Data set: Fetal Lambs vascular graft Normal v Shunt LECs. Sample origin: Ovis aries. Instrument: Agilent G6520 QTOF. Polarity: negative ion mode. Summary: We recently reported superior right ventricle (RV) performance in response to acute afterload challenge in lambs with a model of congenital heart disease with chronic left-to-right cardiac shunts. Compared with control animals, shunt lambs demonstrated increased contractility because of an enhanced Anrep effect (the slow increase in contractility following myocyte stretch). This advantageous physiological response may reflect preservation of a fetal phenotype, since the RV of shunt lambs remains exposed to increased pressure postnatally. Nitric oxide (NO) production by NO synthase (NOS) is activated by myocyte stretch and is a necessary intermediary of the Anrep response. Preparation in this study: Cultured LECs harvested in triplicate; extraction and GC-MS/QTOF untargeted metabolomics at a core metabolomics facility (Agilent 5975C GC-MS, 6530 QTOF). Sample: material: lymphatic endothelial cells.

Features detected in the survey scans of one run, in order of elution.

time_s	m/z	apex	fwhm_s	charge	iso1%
1769	544.964	1.0e3	36	-	-
1769	156.946	9.2e2	23	-	-
1770	605.992	1.3e3	9	-	-
1770	182.964	9.4e2	85	-	-
1771	258.921	1.8e3	52	-	-
1772	438.864	1.3e3	16	-	-
1773	243.967	1.4e3	43	-	-
1773	247.053	9.9e2	8	-	-
1773	396.216	9.7e2	40	-	-
1773	256.898	9.2e2	42	-	-
1774	258.918	1.6e3	10	-	-
1775	121.035	1.8e3	47	-	-
1775	276.946	1.5e3	32	-	-
1775	291.201	1.4e3	29	-	-
1776	445.188	1.1e3	23	-	-
1776	342.961	1.0e3	27	-	-
1776	969.010	9.4e2	12	-	-
1776	984.998	9.0e2	21	-	-
1777	436.862	1.3e3	19	-	-
1777	196.877	1.2e3	16	-	-
1777	201.114	9.3e2	18	-	-
1778	222.026	1.2e3	40	-	-
1779	234.922	8.9e2	44	-	-
1780	233.043	1.3e3	10	-	-
1781	194.933	1.8e3	28	-	-
1781	138.020	9.7e2	78	-	-
1782	194.893	2.1e3	6	-	-
1782	208.934	1.3e3	79	-	-
1782	881.017	1.3e3	8	1	32
1782	867.003	1.0e3	98	-	-
1783	155.946	1.1e3	7	-	-
1784	208.071	1.2e3	28	-	-
1784	968.998	1.1e3	20	-	-
1784	440.856	1.1e3	40	-	-
1785	280.238	1.1e3	24	-	-
1785	336.963	9.9e2	12	-	-
1787	247.052	1.0e3	7	-	-
1788	352.855	1.5e3	49	-	-
1788	414.857	1.4e3	8	-	-
1788	280.985	1.3e3	19	-	-
1788	223.019	1.2e3	10	-	-
1788	439.118	1.2e3	22	-	-
1789	330.981	1.0e3	6	-	-
1790	243.967	1.4e3	29	-	-
1790	254.903	1.2e3	10	-	-
1790	277.207	1.1e3	9	-	-
1790	380.972	1.1e3	8	-	-
1790	445.181	1.0e3	8	-	-
1790	267.150	9.8e2	10	-	-
1791	706.999	1.3e3	11	-	-
1791	208.067	1.1e3	7	-	-
1791	342.958	1.0e3	8	-	-
1793	194.934	1.8e3	11	-	-
1793	414.851	1.1e3	21	-	-
1793	402.976	1.1e3	81	-	-
1793	161.002	9.3e2	44	-	-
1793	122.966	9.3e2	43	-	-
1794	278.942	1.2e3	9	-	-
1794	293.187	1.2e3	9	-	-
1794	241.217	1.1e3	23	-	-
1794	174.956	1.1e3	17	-	-
1794	223.023	1.0e3	7	-	-
1794	406.863	9.9e2	39	-	-
1794	252.904	9.4e2	24	-	-
1794	156.946	9.0e2	22	-	-
1795	143.107	2.3e3	309	-	-
1796	135.971	1.5e3	16	-	-
1796	866.005	1.3e3	215	-	-
1796	253.024	9.3e2	17	-	-
1797	412.834	1.4e3	42	-	-
1798	412.842	1.5e3	30	-	-
1799	192.882	1.6e3	66	-	-
1801	266.150	1.8e3	98	-	-
1801	278.946	1.2e3	14	-	-
1801	129.092	9.4e2	17	-	-
1802	218.924	1.2e3	65	-	-
1802	439.115	1.1e3	41	-	-
1802	137.036	8.8e2	43	-	-
1803	476.841	1.3e3	63	-	-
1804	958.972	1.2e3	59	-	-
1805	280.985	1.2e3	17	-	-
1806	305.217	1.5e3	20	-	-
1806	194.933	1.4e3	10	-	-
1806	436.859	1.4e3	18	-	-
1806	968.995	8.9e2	5	-	-
1807	258.920	1.7e3	103	-	-
1807	406.871	9.0e2	11	-	-
1808	339.200	1.0e3	30	-	-
1808	247.059	1.0e3	7	-	-
1808	395.866	9.5e2	25	-	-
1808	186.968	8.8e2	6	-	-
1809	254.900	1.5e3	21	-	-
1809	293.181	1.4e3	31	-	-
1809	170.833	8.9e2	57	-	-
1810	223.022	1.0e3	13	-	-
1810	1008.028	1.0e3	73	-	-
1811	194.895	1.8e3	13	-	-
1811	266.153	1.6e3	11	-	-
1811	445.186	1.3e3	8	-	-
1811	208.069	1.3e3	22	-	-
1811	969.013	1.1e3	8	-	-
1812	438.855	1.3e3	21	-	-
1812	174.956	1.0e3	26	-	-
1813	284.268	1.6e3	183	-	-
1813	243.971	1.0e3	12	-	-
1814	249.974	9.1e2	10	-	-
1815	361.011	9.0e2	17	-	-
1816	256.896	9.7e2	64	-	-
1817	494.950	9.0e2	27	-	-
1818	266.151	1.5e3	52	-	-
1819	352.854	1.5e3	64	-	-
1819	222.027	1.0e3	49	-	-
1820	171.138	2.3e3	78	-	-
1820	302.986	1.8e3	6	-	-
1820	358.877	9.2e2	30	-	-
1820	253.027	8.8e2	40	-	-
1821	227.203	1.6e3	8	-	-
1822	243.967	8.8e2	9	-	-
1823	410.857	1.4e3	27	1	30
1823	223.024	9.5e2	12	-	-
1824	534.807	1.6e3	24	-	-
1824	122.967	1.2e3	34	-	-
1824	330.981	1.1e3	17	-	-
1825	233.046	1.7e3	30	-	-
1825	293.186	1.4e3	13	-	-
1826	233.044	1.8e3	12	-	-
1827	1186.150	8.7e2	74	-	-
1828	280.234	1.0e3	14	-	-
1829	247.056	1.1e3	30	-	-
1829	280.992	9.4e2	9	-	-
1830	192.884	1.3e3	7	-	-
1830	958.972	1.1e3	41	-	-
1830	342.961	1.0e3	78	-	-
1831	286.912	1.4e3	160	-	-
1831	436.864	1.3e3	39	-	-
1831	410.861	1.2e3	10	-	-
1831	414.849	1.1e3	11	-	-
1832	254.899	1.4e3	10	-	-
1832	398.859	9.2e2	12	-	-
1833	194.902	1.8e3	7	-	-
1834	339.199	1.2e3	94	-	-
1834	247.052	1.0e3	7	-	-
1834	434.880	9.1e2	16	-	-
1836	410.856	1.6e3	46	-	-
1836	216.925	1.3e3	65	-	-
1836	137.038	8.8e2	15	-	-
1837	280.979	1.2e3	17	-	-
1837	250.020	8.8e2	14	-	-
1838	269.249	9.1e2	8	-	-
1839	141.016	1.8e3	438	-	-
1839	201.112	1.3e3	65	-	-
1839	456.831	1.1e3	10	-	-
1839	252.904	1.0e3	30	-	-
1840	182.963	1.2e3	10	-	-
1840	202.987	9.3e2	7	-	-
1842	474.845	2.2e3	107	-	-
1842	186.974	9.5e2	12	-	-
1843	984.993	1.1e3	124	-	-
1843	969.003	1.0e3	36	-	-
1844	438.858	1.3e3	98	-	-
1844	208.937	1.1e3	6	-	-
1844	220.922	1.0e3	38	-	-
1845	196.872	1.1e3	7	-	-
1846	438.861	1.2e3	11	-	-
1846	186.970	9.0e2	14	-	-
1846	171.103	8.8e2	9	-	-
1847	193.024	2.1e3	13	-	-
1847	233.045	1.7e3	43	-	-
1847	304.986	1.5e3	76	-	-
1847	284.264	1.4e3	7	-	-
1847	192.882	1.3e3	24	-	-
1848	291.199	1.5e3	95	-	-
1848	475.845	9.7e2	18	-	-
1848	241.216	9.7e2	30	-	-
1849	534.810	9.9e2	36	-	-
1849	414.857	9.4e2	10	-	-
1849	222.026	9.2e2	32	-	-
1849	486.943	8.7e2	40	-	-
1851	406.865	9.5e2	29	-	-
1852	280.236	1.3e3	30	-	-
1853	304.990	1.6e3	9	-	-
1853	277.206	1.0e3	23	-	-
1853	439.112	9.9e2	22	-	-
1854	293.183	1.3e3	13	-	-
1856	196.879	1.2e3	28	-	-
1858	968.996	9.5e2	12	-	-
1859	302.988	2.3e3	258	-	-
1859	293.188	9.4e2	8	-	-
1860	192.993	2.1e3	35	-	-
1861	969.009	1.2e3	11	-	-
1861	218.924	1.2e3	85	-	-
1861	129.091	1.2e3	169	-	-
1861	482.941	1.0e3	12	-	-
1862	280.986	1.0e3	16	-	-
1862	323.008	8.9e2	32	-	-
1863	410.853	1.4e3	12	-	-
1863	208.934	1.3e3	124	-	-
1863	182.964	1.2e3	81	-	-
1863	472.883	9.3e2	10	-	-
1864	994.031	1.1e3	232	-	-
1866	436.861	1.5e3	20	1	26
1866	402.976	1.1e3	18	-	-
1866	460.910	9.0e2	18	-	-
1867	193.022	1.7e3	9	-	-
1867	544.963	9.6e2	47	-	-
1869	220.920	1.1e3	12	-	-
1869	181.005	8.8e2	29	-	-
1870	304.988	1.5e3	44	-	-
1870	182.965	1.2e3	18	-	-
1870	247.057	1.2e3	23	-	-
1870	285.099	1.1e3	30	-	-
1870	156.947	9.7e2	22	-	-
1871	404.982	9.2e2	21	-	-
1872	216.924	1.3e3	56	-	-
1872	223.021	1.0e3	67	-	-
1873	408.862	1.5e3	65	-	-
1873	192.882	1.5e3	24	-	-
1873	172.828	9.1e2	7	-	-
1874	186.969	9.1e2	37	-	-
1874	210.928	8.9e2	9	-	-
1875	305.218	1.7e3	40	-	-
1875	135.971	1.5e3	125	-	-
1875	293.187	1.3e3	9	-	-
1876	280.234	1.0e3	10	-	-
1876	342.958	9.5e2	20	-	-
1877	319.229	1.3e3	98	-	-
1878	196.882	9.9e2	11	-	-
1878	744.953	9.2e2	86	-	-
1879	412.842	1.5e3	46	-	-
1880	121.035	1.5e3	75	-	-
1880	414.845	1.2e3	12	-	-
1880	203.004	1.1e3	9	-	-
1880	247.052	1.0e3	9	-	-
1881	352.853	1.2e3	70	-	-
1881	310.901	1.1e3	53	-	-
1882	192.882	1.4e3	15	-	-
1882	196.876	1.1e3	9	-	-
1882	361.011	9.4e2	11	-	-
1883	193.022	1.7e3	6	-	-
1883	297.153	9.4e2	46	-	-
1883	250.018	8.7e2	22	-	-
1884	171.100	1.1e3	19	-	-
1884	222.024	1.0e3	11	-	-
1885	440.855	1.0e3	58	-	-
1887	115.076	1.6e3	164	-	-
1888	291.199	1.5e3	43	-	-
1888	285.101	1.1e3	7	-	-
1888	177.044	1.0e3	8	-	-
1889	445.188	1.1e3	39	-	-
1889	432.896	1.0e3	10	-	-
1891	155.947	1.1e3	13	-	-
1891	280.974	1.0e3	7	-	-
1892	412.835	1.3e3	15	-	-
1893	305.216	1.5e3	12	-	-
1894	222.029	1.0e3	11	-	-
1894	295.225	9.3e2	12	-	-
1895	293.182	1.5e3	36	-	-
1895	807.991	1.2e3	230	-	-
1896	196.880	1.0e3	8	-	-
1896	484.941	1.0e3	73	-	-
1897	412.840	1.3e3	5	-	-
1897	247.056	1.2e3	13	-	-
1897	187.006	9.3e2	28	-	-
1898	208.070	1.6e3	86	-	-
1898	544.962	9.1e2	18	-	-
1899	171.138	2.4e3	86	-	-
1899	285.096	1.2e3	14	-	-
1900	276.946	1.6e3	145	-	-
1900	406.863	9.9e2	33	-	-
1900	297.151	9.2e2	11	-	-
1900	286.972	8.8e2	27	-	-
1901	161.001	1.0e3	10	-	-
1902	192.881	1.8e3	4	-	-
1902	305.219	1.6e3	27	-	-
1904	445.188	1.3e3	8	-	-
1904	342.961	1.1e3	67	-	-
1904	295.229	9.9e2	81	-	-
1905	285.104	1.1e3	9	-	-
1907	440.851	9.9e2	10	-	-
1908	193.034	1.8e3	12	-	-
1908	194.891	1.7e3	8	-	-
1908	258.920	1.4e3	19	-	-
1908	235.181	1.2e3	17	-	-
1908	247.056	1.1e3	10	-	-
1909	252.905	1.0e3	9	-	-
1909	432.903	9.3e2	10	-	-
1910	192.994	2.0e3	18	-	-
1910	155.946	9.4e2	31	-	-
1910	269.245	9.2e2	24	-	-
1910	414.844	9.1e2	16	-	-
1911	218.928	9.5e2	7	-	-
1912	223.021	1.0e3	12	-	-
1914	319.230	1.4e3	90	-	-
1914	984.998	1.1e3	32	-	-
1914	285.100	1.0e3	13	-	-
1914	253.027	9.0e2	12	-	-
1916	958.972	1.3e3	89	-	-
1917	412.843	1.6e3	48	-	-
1917	293.186	1.3e3	23	-	-
1917	436.864	1.2e3	46	-	-
1917	319.234	1.2e3	8	-	-
1919	120.038	2.2e3	471	-	-
1919	192.884	1.3e3	8	-	-
1919	445.187	1.0e3	6	-	-
1919	256.896	9.4e2	44	-	-
1919	222.026	9.0e2	22	-	-
1920	177.042	1.3e3	73	-	-
1920	249.973	1.0e3	11	-	-
1921	339.202	1.1e3	25	-	-
1922	440.854	1.2e3	41	-	-
1923	396.860	1.8e3	68	-	-
1923	436.861	1.3e3	16	-	-
1923	323.008	9.9e2	20	-	-
1924	192.993	2.3e3	8	-	-
1924	277.206	9.7e2	9	-	-
1924	422.841	9.1e2	4	-	-
1925	202.031	1.0e3	21	-	-
1927	258.922	1.2e3	15	-	-
1927	406.863	1.0e3	13	-	-
1928	978.972	1.6e3	10	-	-
1928	969.002	1.3e3	85	-	-
1928	165.003	8.7e2	9	-	-
1929	438.855	1.5e3	41	-	-
1929	256.899	1.1e3	11	-	-
1929	130.992	9.5e2	51	-	-
1929	297.150	9.5e2	16	-	-
1930	336.895	1.8e3	19	1	29
1930	218.924	1.2e3	12	-	-
1930	230.988	1.1e3	26	-	-
1930	249.975	9.1e2	29	-	-
1930	482.946	9.1e2	12	-	-
1931	253.027	9.8e2	16	-	-
1931	339.198	9.8e2	6	-	-
1933	216.926	1.5e3	21	-	-
1933	292.891	1.4e3	49	-	-
1933	196.880	1.2e3	34	-	-
1934	269.245	1.0e3	17	-	-
1935	187.007	8.9e2	25	-	-
1936	208.070	1.6e3	75	-	-
1936	194.892	1.6e3	10	-	-
1936	285.102	1.3e3	11	-	-
1936	406.865	1.1e3	47	-	-
1937	235.181	1.2e3	14	-	-
1937	280.943	1.1e3	5	-	-
1937	691.978	1.0e3	14	-	-
1938	193.020	2.1e3	8	-	-
1939	177.040	1.4e3	10	-	-
1939	286.976	9.9e2	13	-	-
1940	445.185	1.0e3	5	-	-
1940	223.023	1.0e3	25	-	-
1940	295.229	9.2e2	18	-	-
1941	196.877	1.2e3	11	-	-
1941	181.002	1.0e3	10	-	-
1942	278.944	1.4e3	107	-	-
1943	305.215	1.5e3	19	-	-
1944	276.945	1.6e3	14	-	-
1944	165.002	1.1e3	15	-	-
1944	174.957	1.1e3	46	-	-
1944	297.153	9.1e2	10	-	-
1945	339.198	1.2e3	12	-	-
1945	445.190	1.2e3	8	-	-
1945	258.921	1.2e3	4	-	-
1945	280.938	1.0e3	10	-	-
1945	210.930	8.9e2	11	-	-
1946	218.926	1.1e3	23	-	-
1949	182.966	9.8e2	9	-	-
1949	323.011	8.7e2	9	-	-
1950	170.833	1.1e3	80	-	-
1950	220.923	1.0e3	36	-	-
1950	354.852	9.9e2	38	-	-
1950	396.216	8.8e2	13	-	-
1951	194.935	1.4e3	8	-	-
1951	218.923	1.3e3	11	-	-
1952	161.003	9.6e2	50	-	-
1952	241.972	9.0e2	90	-	-
1953	412.846	1.4e3	17	-	-
1953	177.043	1.1e3	8	-	-
1954	284.267	1.5e3	59	-	-
1954	278.947	1.2e3	9	-	-
1954	297.243	9.3e2	34	-	-
1955	222.026	1.1e3	20	-	-
1956	192.881	1.6e3	57	-	-
1956	243.968	1.4e3	165	-	-
1956	432.900	9.1e2	12	-	-
1957	482.940	1.0e3	37	-	-
1958	218.924	1.2e3	30	-	-
1959	192.884	1.2e3	12	-	-
1959	181.002	9.7e2	9	-	-
1959	420.880	9.5e2	17	-	-
1959	209.005	9.1e2	11	-	-
1960	969.009	1.1e3	14	-	-
1960	361.010	1.1e3	35	-	-
1960	165.009	9.0e2	9	-	-
1961	436.864	1.3e3	21	-	-
1961	196.877	1.3e3	6	-	-
1961	285.101	1.3e3	15	-	-
1961	194.931	1.2e3	5	-	-
1962	484.941	1.0e3	25	-	-
1962	130.992	9.7e2	11	-	-
1962	396.217	8.7e2	10	-	-
